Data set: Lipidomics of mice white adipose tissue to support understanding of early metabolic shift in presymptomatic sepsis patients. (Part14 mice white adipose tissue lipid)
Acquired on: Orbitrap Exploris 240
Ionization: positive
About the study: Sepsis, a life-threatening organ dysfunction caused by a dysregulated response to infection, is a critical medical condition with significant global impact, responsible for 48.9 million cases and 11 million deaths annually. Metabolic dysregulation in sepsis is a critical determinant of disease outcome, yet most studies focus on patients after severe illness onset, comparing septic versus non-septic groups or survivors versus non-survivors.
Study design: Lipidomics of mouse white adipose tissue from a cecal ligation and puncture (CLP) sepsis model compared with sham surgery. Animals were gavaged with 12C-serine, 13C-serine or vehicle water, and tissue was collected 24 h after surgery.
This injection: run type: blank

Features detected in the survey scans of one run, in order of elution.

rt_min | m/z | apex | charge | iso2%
5.77 | 782.236 | 7.5e4 | - | -
5.77 | 742.245 | 7.0e4 | 1 | 49
5.77 | 637.469 | 5.5e4 | - | -
5.77 | 772.564 | 5.0e4 | - | -
5.78 | 741.043 | 5.7e4 | - | -
5.78 | 789.576 | 5.7e4 | - | -
5.79 | 714.216 | 1.6e5 | - | -
5.79 | 715.215 | 1.3e5 | 1 | 26
5.79 | 953.377 | 7.9e4 | - | -
5.79 | 765.057 | 5.3e4 | 2 | -
5.79 | 748.046 | 5.2e4 | 3 | -
5.80 | 734.051 | 7.7e4 | - | -
5.80 | 719.037 | 5.8e4 | - | -
5.81 | 593.443 | 5.6e4 | - | -
5.81 | 757.886 | 5.3e4 | 3 | -
5.84 | 740.708 | 5.3e4 | 2 | -
5.84 | 782.401 | 4.8e4 | 3 | -
5.85 | 972.389 | 8.8e4 | 3 | -
5.90 | 626.216 | 9.1e4 | 1 | -
5.90 | 748.544 | 5.2e4 | - | -
5.91 | 765.391 | 5.3e4 | - | -
5.91 | 741.042 | 5.3e4 | - | -
5.91 | 774.898 | 4.9e4 | - | -
5.96 | 733.801 | 9.3e4 | - | -
5.96 | 750.716 | 5.7e4 | - | -
5.96 | 440.410 | 5.6e4 | - | -
5.98 | 973.058 | 5.4e4 | - | -
6.01 | 910.218 | 5.8e4 | 1 | 62
6.04 | 743.378 | 6.7e4 | - | -
6.04 | 775.065 | 6.0e4 | - | -
6.05 | 767.894 | 5.1e4 | - | -
6.09 | 748.562 | 7.4e4 | - | -
6.13 | 847.605 | 1.0e5 | 1 | -
6.13 | 750.550 | 6.8e4 | - | -
6.13 | 662.498 | 4.8e4 | - | -
6.14 | 784.572 | 5.0e4 | 2 | -
6.14 | 726.030 | 4.7e4 | - | -
6.16 | 767.727 | 6.4e4 | - | -
6.17 | 748.311 | 7.2e4 | 2 | -
6.17 | 777.069 | 6.6e4 | - | -
6.17 | 784.739 | 6.3e4 | - | -
6.17 | 801.750 | 5.3e4 | - | -
6.17 | 739.887 | 4.8e4 | - | -
6.18 | 767.561 | 7.4e4 | - | -
6.18 | 694.520 | 6.8e4 | 2 | -
6.18 | 735.873 | 6.5e4 | - | -
6.18 | 892.298 | 5.6e4 | 1 | 71
6.18 | 794.579 | 5.4e4 | - | -
6.19 | 769.896 | 7.1e4 | - | -
6.19 | 743.211 | 6.1e4 | - | -
6.19 | 991.402 | 5.3e4 | 3 | -
6.19 | 871.180 | 5.0e4 | 1 | 64
6.19 | 748.059 | 4.9e4 | - | -
6.20 | 906.313 | 1.1e5 | 1 | 65
6.20 | 760.224 | 8.4e4 | 3 | -
6.20 | 818.594 | 5.6e4 | - | -
6.20 | 933.694 | 5.5e4 | - | -
6.20 | 791.909 | 5.2e4 | - | -
6.20 | 770.063 | 5.0e4 | - | -
6.20 | 1011.752 | 4.7e4 | - | -
6.21 | 735.706 | 5.0e4 | - | -
6.21 | 777.402 | 4.9e4 | - | -
6.24 | 794.413 | 6.3e4 | - | -
6.25 | 794.246 | 5.6e4 | 2 | -
6.27 | 794.078 | 4.9e4 | - | -
6.28 | 770.230 | 4.7e4 | - | -
6.30 | 787.075 | 5.8e4 | - | -
6.32 | 753.057 | 7.5e4 | - | -
6.32 | 763.323 | 4.7e4 | - | -
6.35 | 777.234 | 6.5e4 | - | -
6.35 | 1010.749 | 5.1e4 | - | -
6.38 | 1011.084 | 7.7e4 | - | -
6.38 | 762.821 | 6.9e4 | - | -
6.38 | 762.562 | 6.5e4 | - | -
6.39 | 714.214 | 1.0e5 | 1 | 40
6.41 | 755.557 | 1.0e5 | 1 | -
6.41 | 1011.419 | 6.4e4 | - | -
6.42 | 769.729 | 6.2e4 | - | -
6.42 | 662.498 | 4.7e4 | - | -
6.44 | 763.072 | 6.8e4 | - | -
6.44 | 779.737 | 6.4e4 | - | -
6.48 | 762.725 | 5.6e4 | - | -
6.49 | 786.907 | 4.9e4 | - | -
6.55 | 777.580 | 8.0e4 | - | -
6.55 | 738.209 | 4.7e4 | - | -
6.56 | 779.905 | 5.4e4 | - | -
6.57 | 745.547 | 5.0e4 | - | -
6.57 | 1030.098 | 4.8e4 | 3 | -
6.58 | 772.567 | 6.0e4 | - | -
6.59 | 580.192 | 7.7e4 | - | -
6.60 | 804.086 | 4.8e4 | - | -
6.61 | 796.581 | 4.9e4 | - | -
6.61 | 772.065 | 4.8e4 | - | -
6.62 | 764.542 | 1.3e5 | 1 | -
6.62 | 780.509 | 6.5e4 | - | -
6.62 | 758.583 | 6.0e4 | - | -
6.62 | 473.377 | 5.2e4 | - | -
6.62 | 813.593 | 5.0e4 | - | -
6.62 | 978.762 | 4.7e4 | - | -
6.62 | 779.402 | 4.7e4 | - | -
6.64 | 376.396 | 1.0e5 | 1 | -
6.64 | 803.751 | 5.1e4 | - | -
6.66 | 779.570 | 7.7e4 | - | -
6.66 | 796.414 | 4.9e4 | - | -
6.68 | 789.577 | 7.7e4 | - | -
6.69 | 772.399 | 5.0e4 | - | -
6.69 | 748.051 | 4.8e4 | - | -
6.72 | 796.748 | 5.2e4 | - | -
6.76 | 777.332 | 7.6e4 | - | -
6.77 | 772.232 | 5.2e4 | - | -
6.82 | 791.842 | 6.5e4 | - | -
6.82 | 1050.113 | 6.3e4 | - | -
6.85 | 799.251 | 4.8e4 | - | -
6.86 | 789.243 | 7.8e4 | - | -
6.89 | 1049.778 | 6.8e4 | - | -
6.90 | 782.079 | 7.1e4 | - | -
6.91 | 782.239 | 4.9e4 | - | -
6.95 | 740.550 | 5.8e4 | 2 | -
6.95 | 765.228 | 5.5e4 | - | -
6.97 | 792.344 | 5.0e4 | - | -
6.97 | 806.094 | 4.7e4 | - | -
7.01 | 781.906 | 6.5e4 | - | -
7.01 | 748.542 | 5.5e4 | - | -
7.01 | 823.601 | 5.4e4 | - | -
7.02 | 792.092 | 7.7e4 | - | -
7.02 | 1069.126 | 6.0e4 | - | -
7.02 | 816.096 | 4.8e4 | - | -
7.05 | 774.400 | 4.9e4 | - | -
7.05 | 778.916 | 4.8e4 | - | -
7.06 | 737.641 | 1.5e5 | - | -
7.06 | 822.600 | 5.0e4 | - | -
7.07 | 760.628 | 1.2e5 | 1 | -
7.08 | 799.084 | 4.9e4 | - | -
7.09 | 774.565 | 6.4e4 | - | -
7.09 | 815.929 | 5.6e4 | - | -
7.09 | 791.913 | 5.0e4 | - | -
7.10 | 806.599 | 6.5e4 | - | -
7.10 | 731.536 | 5.9e4 | - | -
7.12 | 847.618 | 5.0e4 | - | -
7.13 | 774.901 | 4.8e4 | - | -
7.14 | 662.233 | 5.2e4 | - | -
7.16 | 798.920 | 6.3e4 | - | -
7.16 | 1069.461 | 5.5e4 | - | -
7.17 | 806.353 | 6.0e4 | - | -
7.21 | 791.590 | 7.0e4 | - | -
7.21 | 791.411 | 6.4e4 | - | -
7.22 | 774.734 | 6.1e4 | - | -
7.22 | 767.230 | 5.1e4 | - | -
7.23 | 760.199 | 1.0e5 | - | -
7.23 | 808.757 | 5.2e4 | - | -
7.23 | 808.592 | 5.0e4 | - | -
7.24 | 761.200 | 1.0e5 | 1 | 37
7.24 | 520.486 | 5.1e4 | - | -
7.26 | 767.563 | 7.2e4 | - | -
7.26 | 750.386 | 4.9e4 | - | -
7.28 | 750.552 | 5.9e4 | - | -
7.28 | 825.602 | 5.7e4 | - | -
7.29 | 767.397 | 4.7e4 | - | -
7.31 | 821.114 | 7.7e4 | - | -
7.31 | 808.423 | 5.1e4 | - | -
7.38 | 1088.472 | 5.2e4 | - | -
7.40 | 737.542 | 4.8e4 | - | -
7.41 | 784.242 | 4.9e4 | - | -
7.44 | 777.071 | 6.1e4 | - | -
7.51 | 821.114 | 4.8e4 | - | -
7.53 | 820.863 | 5.3e4 | - | -
7.56 | 789.236 | 5.7e4 | - | -
7.59 | 811.100 | 6.5e4 | - | -
7.61 | 769.732 | 7.8e4 | - | -
7.61 | 818.267 | 6.2e4 | - | -
7.61 | 794.081 | 4.8e4 | - | -
7.62 | 835.373 | 5.4e4 | 2 | -
7.62 | 1108.154 | 4.7e4 | - | -
7.67 | 681.494 | 4.9e4 | - | -
7.68 | 810.926 | 5.2e4 | - | -
7.72 | 759.570 | 6.8e4 | - | -
7.72 | 758.570 | 6.3e4 | - | -
7.74 | 803.922 | 5.6e4 | - | -
7.75 | 835.622 | 7.4e4 | - | -
7.75 | 786.576 | 5.1e4 | - | -
7.88 | 700.235 | 5.4e4 | - | -
7.89 | 985.235 | 5.4e4 | - | -
7.95 | 796.084 | 5.4e4 | - | -
7.97 | 640.588 | 8.5e4 | 1 | -
8.01 | 836.627 | 5.1e4 | - | -
8.03 | 798.263 | 5.2e4 | - | -
8.04 | 695.021 | 4.9e4 | - | -
8.05 | 662.832 | 5.0e4 | - | -
8.06 | 789.080 | 5.5e4 | - | -
8.08 | 682.181 | 6.2e4 | - | -
8.09 | 952.301 | 1.5e5 | 1 | 100
8.10 | 981.333 | 8.6e4 | 1 | 62
8.10 | 749.547 | 6.3e4 | - | -
8.10 | 760.226 | 5.3e4 | - | -
8.10 | 813.430 | 4.8e4 | - | -
8.11 | 980.332 | 7.0e4 | - | -
8.13 | 743.545 | 8.2e4 | - | -
8.13 | 731.535 | 7.1e4 | - | -
8.14 | 759.902 | 5.7e4 | - | -
8.15 | 637.469 | 5.4e4 | - | -
